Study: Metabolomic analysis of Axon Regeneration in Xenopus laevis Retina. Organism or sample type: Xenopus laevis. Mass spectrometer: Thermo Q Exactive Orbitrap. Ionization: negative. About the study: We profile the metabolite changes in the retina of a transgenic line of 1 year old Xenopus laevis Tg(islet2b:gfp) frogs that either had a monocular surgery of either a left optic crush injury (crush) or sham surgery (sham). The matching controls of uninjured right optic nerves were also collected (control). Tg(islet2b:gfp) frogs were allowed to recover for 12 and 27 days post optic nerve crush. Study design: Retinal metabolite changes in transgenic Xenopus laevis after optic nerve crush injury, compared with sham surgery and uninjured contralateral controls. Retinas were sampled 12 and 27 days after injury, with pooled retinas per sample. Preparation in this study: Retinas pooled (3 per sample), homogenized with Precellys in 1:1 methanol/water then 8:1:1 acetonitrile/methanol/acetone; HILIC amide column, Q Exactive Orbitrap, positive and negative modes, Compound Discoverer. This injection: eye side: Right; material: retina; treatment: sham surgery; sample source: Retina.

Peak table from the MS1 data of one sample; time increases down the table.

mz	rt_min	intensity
293.0898	4.34	6.6e4
206.0126	4.34	6.5e4
102.9558	4.34	6.2e4
284.0813	4.34	6.1e4
228.9941	4.34	6.1e4
298.0969	4.34	6.1e4
270.0656	4.34	5.8e4
441.6817	4.34	5.6e4
107.9927	4.34	5.5e4
241.7581	4.34	5.3e4
105.9593	4.34	5.0e4
439.6850	4.34	4.6e4
179.8414	4.34	4.6e4
210.8237	4.34	4.5e4
177.8442	4.34	4.4e4
162.9022	4.34	4.4e4
142.8958	4.34	4.4e4
258.9162	4.34	4.2e4
209.0616	4.34	3.9e4
110.9990	4.34	3.9e4
192.9285	4.34	3.9e4
203.8441	4.34	3.9e4
231.0711	4.34	3.9e4
265.8514	4.34	3.8e4
252.1090	4.34	3.7e4
249.0995	4.34	3.5e4
121.0034	4.34	3.4e4
104.9528	4.34	3.1e4
88.0028	4.34	3.1e4
174.8644	4.34	3.1e4
222.8299	4.34	3.0e4
89.0233	4.34	3.0e4
161.8751	4.34	2.9e4
248.8873	4.34	2.7e4
107.9847	4.34	2.7e4
144.8940	4.34	2.6e4
220.8142	4.34	2.6e4
231.9316	4.34	2.6e4
135.0749	4.34	2.5e4
148.9492	4.34	2.3e4
146.9075	4.34	2.2e4
300.0317	4.34	2.2e4
87.7226	4.34	2.2e4
117.0183	4.34	2.2e4
257.0469	4.34	2.2e4
224.8269	4.34	2.1e4
194.9239	4.34	2.1e4
182.0221	4.34	2.0e4
140.9852	4.34	1.8e4
183.9197	4.34	1.8e4
285.9089	4.34	1.6e4
94.9240	4.34	1.6e4
236.0807	4.34	1.5e4
130.9560	4.34	1.4e4
98.9057	4.34	1.4e4
335.9989	4.34	1.3e4
184.8861	4.34	1.3e4
334.8654	4.34	1.3e4
84.0079	4.34	1.2e4
437.6882	4.34	1.2e4
329.1318	4.34	1.0e4
206.9214	4.37	6.8e3
254.0124	4.39	1.2e4
172.0821	4.41	1.2e5
209.8334	4.41	1.0e5
91.0005	4.41	8.7e4
232.1091	4.41	8.2e4
139.0010	4.41	7.9e4
391.1895	4.41	7.5e4
260.1407	4.41	7.1e4
201.1223	4.41	6.0e4
137.0082	4.41	5.9e4
141.8672	4.41	4.5e4
241.7580	4.41	4.3e4
382.1640	4.41	4.2e4
162.8336	4.41	4.0e4
284.0811	4.41	4.0e4
195.8037	4.41	3.8e4
214.8797	4.41	3.7e4
160.8372	4.41	3.5e4
213.8027	4.41	3.5e4
199.8095	4.41	3.4e4
239.7604	4.41	3.1e4
244.8068	4.41	2.9e4
180.8126	4.41	2.8e4
263.1152	4.41	2.8e4
219.0904	4.41	2.6e4
231.0710	4.41	2.5e4
211.8056	4.41	2.5e4
90.9932	4.41	2.5e4
247.8902	4.41	2.3e4
215.8683	4.41	2.3e4
180.9887	4.41	2.2e4
138.0047	4.41	2.0e4
91.0066	4.41	1.9e4
87.7179	4.41	1.9e4
258.0538	4.41	1.7e4
423.2075	4.41	1.7e4
215.7997	4.41	1.6e4
87.7172	4.41	1.4e4
218.9632	4.41	1.3e4
131.9893	4.41	1.2e4
227.8943	4.41	8.9e3
236.0870	4.44	1.1e5
169.8733	4.44	9.8e4
159.8444	4.44	9.3e4
259.8164	4.44	8.1e4
219.8551	4.44	8.1e4
185.8652	4.44	7.9e4
180.9725	4.44	7.0e4
236.0960	4.44	6.7e4
171.8703	4.44	6.5e4
126.8800	4.44	5.5e4
144.9909	4.44	5.5e4
181.8992	4.44	5.4e4
159.8779	4.44	4.6e4
226.8015	4.44	4.1e4
135.0190	4.44	4.1e4
162.9021	4.44	4.1e4
135.9119	4.44	3.9e4
128.8772	4.44	3.5e4
118.0037	4.44	3.4e4
306.9671	4.44	3.1e4
238.8582	4.44	3.1e4
224.0772	4.44	2.9e4
314.1127	4.44	2.8e4
179.8412	4.44	2.6e4
218.8170	4.44	2.6e4
469.7129	4.44	2.3e4
467.7158	4.44	2.2e4
321.1030	4.44	2.0e4
194.9148	4.44	2.0e4
242.9436	4.44	1.8e4
144.8940	4.44	1.5e4
217.8654	4.44	1.4e4
233.9307	4.44	1.1e4
789.4635	4.46	2.2e4
87.7240	4.46	1.2e4
167.8352	4.51	8.4e3
180.8990	4.53	6.3e4
159.8686	4.53	2.8e4
231.8182	4.55	1.5e4
518.0747	4.55	1.4e4
195.8036	4.55	1.2e4
422.2304	4.55	9.3e3
436.0718	4.55	8.2e3
635.6485	4.55	7.7e3
486.0684	4.55	7.3e3
80.9730	4.57	1.5e4
87.7135	4.58	5.7e3
172.8673	4.60	1.1e5
125.8981	4.60	1.0e5
179.9022	4.60	9.9e4
135.9701	4.60	7.0e4
236.0960	4.60	5.9e4
102.9557	4.60	5.5e4
191.8547	4.60	5.3e4
195.8159	4.60	5.0e4
160.8456	4.60	4.7e4
197.8147	4.60	4.7e4
139.0011	4.60	4.6e4
105.9593	4.60	4.3e4
309.9588	4.60	3.9e4
156.0560	4.60	3.6e4
185.8653	4.60	3.6e4
241.7580	4.60	2.9e4
161.8492	4.60	2.8e4
125.8720	4.60	2.8e4
252.1091	4.60	2.6e4
239.7605	4.60	2.4e4
213.8027	4.60	2.4e4
224.0774	4.60	2.3e4
96.9590	4.60	2.3e4
94.9239	4.60	2.2e4
128.8771	4.60	2.2e4
258.8194	4.60	2.0e4
157.8623	4.60	1.9e4
243.7553	4.60	1.8e4
211.8306	4.60	1.8e4
104.9527	4.60	1.7e4
206.8399	4.60	1.7e4
456.6741	4.60	1.7e4
293.0897	4.60	1.6e4
297.8696	4.60	1.6e4
208.8369	4.60	1.6e4
248.8873	4.60	1.5e4
183.8478	4.60	1.5e4
299.8665	4.60	1.5e4
237.8615	4.60	1.5e4
195.8396	4.60	1.4e4
384.1610	4.60	1.3e4
144.0559	4.60	1.2e4
251.1154	4.60	1.1e4
215.7997	4.60	1.1e4
178.9038	4.60	9.7e3
345.1837	4.60	9.6e3
144.9766	4.60	9.5e3
137.9090	4.60	8.4e3
335.9985	4.60	7.6e3
144.9909	4.62	3.9e4
126.8800	4.62	2.5e4
211.0585	4.62	7.6e3
259.8167	4.64	9.7e4
172.0833	4.64	6.1e4
92.9269	4.64	3.9e4
454.6772	4.64	2.2e4
253.8270	4.64	2.1e4
182.0220	4.64	8.1e3
635.6359	4.64	7.9e3
159.8444	4.65	1.1e5
467.7161	4.65	8.7e4
169.8733	4.65	7.1e4
199.7996	4.65	5.2e4
177.8442	4.65	4.2e4
164.9267	4.65	2.1e4
420.6028	4.65	1.5e4
434.5797	4.65	9.9e3
179.8619	4.65	9.1e3
138.9060	4.65	5.6e3
469.7131	4.67	1.1e5
413.6504	4.67	1.1e5
172.8672	4.67	1.0e5
411.6535	4.67	9.9e4
173.0845	4.67	8.8e4
471.7101	4.67	6.3e4
128.9586	4.67	6.3e4
445.6760	4.67	6.1e4
182.8962	4.67	5.3e4
465.7194	4.67	4.9e4
180.9726	4.67	4.8e4
179.8413	4.67	4.6e4
203.8441	4.67	4.3e4
223.8493	4.67	4.1e4
163.8462	4.67	3.6e4
409.6566	4.67	3.6e4
209.0614	4.67	3.4e4
265.8513	4.67	3.4e4
259.0502	4.67	3.4e4
452.6800	4.67	3.0e4
473.7071	4.67	3.0e4
417.6445	4.67	3.0e4
418.6058	4.67	2.4e4
256.8223	4.67	2.3e4
87.7172	4.67	2.0e4
87.7200	4.67	2.0e4
87.7188	4.67	2.0e4
210.0712	4.67	1.8e4
447.6731	4.67	1.7e4
240.8553	4.67	1.6e4
87.7148	4.67	1.5e4
194.9147	4.67	1.3e4
181.8384	4.67	1.2e4
87.7158	4.67	1.2e4
450.6833	4.67	1.1e4
199.7765	4.67	1.1e4
432.5830	4.67	1.0e4
87.7178	4.69	1.8e4
161.8416	4.72	6.9e4
206.0124	4.72	1.5e4
167.8360	4.76	5.4e3
158.9903	4.78	1.1e5
214.1346	4.79	6.2e4
172.0916	4.79	1.9e4
789.4522	4.79	8.7e3
172.9406	4.79	5.3e3
312.9732	4.79	4.9e3
164.8316	4.81	7.1e3
161.8416	4.83	1.0e5
221.8522	4.83	1.0e5
415.6473	4.83	6.0e4
197.8027	4.83	6.0e4
195.8055	4.83	5.0e4
195.8152	4.83	3.8e4
223.8492	4.83	2.8e4
199.7996	4.83	2.7e4
197.8136	4.83	2.7e4
163.8462	4.83	1.9e4
258.8191	4.83	1.5e4
157.8622	4.83	1.3e4
265.8512	4.83	1.2e4
104.9527	4.83	1.2e4
248.9606	4.83	1.1e4
197.8150	4.83	9.1e3
240.8553	4.83	8.2e3
219.8448	4.83	7.9e3
127.8690	4.83	6.6e3
287.0783	4.83	5.0e3
444.6799	4.83	5.0e3
141.8671	4.83	4.4e3
166.8324	4.85	9.0e4
186.1031	4.85	7.3e4
467.7158	4.85	4.7e4
157.8717	4.85	3.3e4
203.8440	4.85	2.4e4
92.9268	4.85	1.8e4
94.9239	4.85	1.5e4
156.0559	4.85	1.4e4
87.7170	4.85	1.1e4
197.8169	4.85	8.8e3
191.8547	4.85	7.5e3
87.7159	4.85	7.3e3
419.6415	4.85	7.0e3
297.8693	4.85	5.9e3
458.6709	4.85	4.8e3
199.8350	4.85	4.6e3
248.9733	4.85	4.4e3
138.8592	4.86	6.7e4
197.8123	4.86	6.2e4
422.5996	4.86	6.9e3
227.7935	4.86	5.2e3
117.0188	4.86	5.1e3
262.9762	4.88	4.4e3
195.8155	4.93	3.4e4
179.9022	4.93	2.1e4
414.6119	4.93	1.0e4
105.9593	4.93	1.0e4
164.9266	4.93	7.3e3
443.6787	4.95	1.1e5
437.6877	4.95	8.1e4
469.7129	4.95	7.2e4
197.8029	4.95	6.5e4
195.8060	4.95	5.6e4
259.8166	4.95	5.5e4
467.7158	4.95	5.3e4
180.8991	4.95	4.2e4
187.8605	4.95	3.9e4
471.7099	4.95	3.9e4
177.8442	4.95	3.3e4
199.7997	4.95	2.9e4
199.8096	4.95	2.5e4
179.8413	4.95	2.5e4
465.7190	4.95	2.4e4
473.7069	4.95	1.8e4
180.9724	4.95	1.8e4
161.8491	4.95	1.7e4
416.6087	4.95	1.7e4
195.8168	4.95	1.5e4
248.9606	4.95	1.5e4
420.6028	4.95	1.1e4
256.8221	4.95	1.1e4
181.8384	4.95	9.2e3
435.6920	4.95	9.1e3
261.8133	4.95	8.6e3
442.6825	4.95	8.5e3
184.8859	4.95	6.3e3
219.8451	4.95	5.5e3
172.0931	4.95	5.3e3
118.9297	4.95	5.2e3
174.8642	4.95	5.2e3
108.9008	4.95	4.8e3
119.9459	4.95	4.7e3
244.0958	4.95	4.6e3
197.8032	4.97	5.0e4
123.9010	5.02	5.4e4
196.8109	5.04	9.2e4
82.9707	5.04	8.2e4
166.8328	5.05	3.7e4
92.9268	5.05	2.8e4
94.9239	5.05	2.0e4
169.8733	5.05	1.5e4
265.8513	5.05	9.0e3
267.8482	5.05	7.1e3
161.8416	5.07	7.0e4
160.8382	5.07	1.5e4
173.0907	5.11	8.1e4
162.8355	5.12	1.6e4
157.8718	5.12	1.3e4
173.0844	5.12	1.1e4
197.8370	5.12	6.3e3
195.8401	5.12	5.6e3
190.9279	5.14	3.5e4
82.9707	5.16	9.9e4
82.9529	5.16	6.4e4
102.9556	5.16	5.0e4
92.9268	5.16	4.4e4
180.9725	5.16	2.7e4
94.9239	5.16	2.7e4
105.0182	5.16	1.7e4
104.9527	5.16	1.6e4
93.0067	5.16	1.5e4
248.9606	5.16	1.4e4
170.9436	5.16	9.9e3
150.8858	5.16	8.3e3
316.9482	5.16	8.1e3
144.9909	5.16	6.8e3
152.8829	5.16	6.2e3
199.8109	5.16	5.4e3
137.0082	5.18	6.8e3
136.8621	5.21	1.0e5
138.8592	5.21	1.6e4
199.7996	5.21	1.1e4
102.9556	5.23	2.4e4
170.8701	5.35	3.1e4
180.8990	5.35	2.1e4
172.8672	5.35	2.0e4
159.8443	5.35	9.7e3
169.8732	5.35	7.8e3
128.9585	5.35	7.2e3
126.8800	5.35	5.9e3
158.8459	5.37	6.2e4
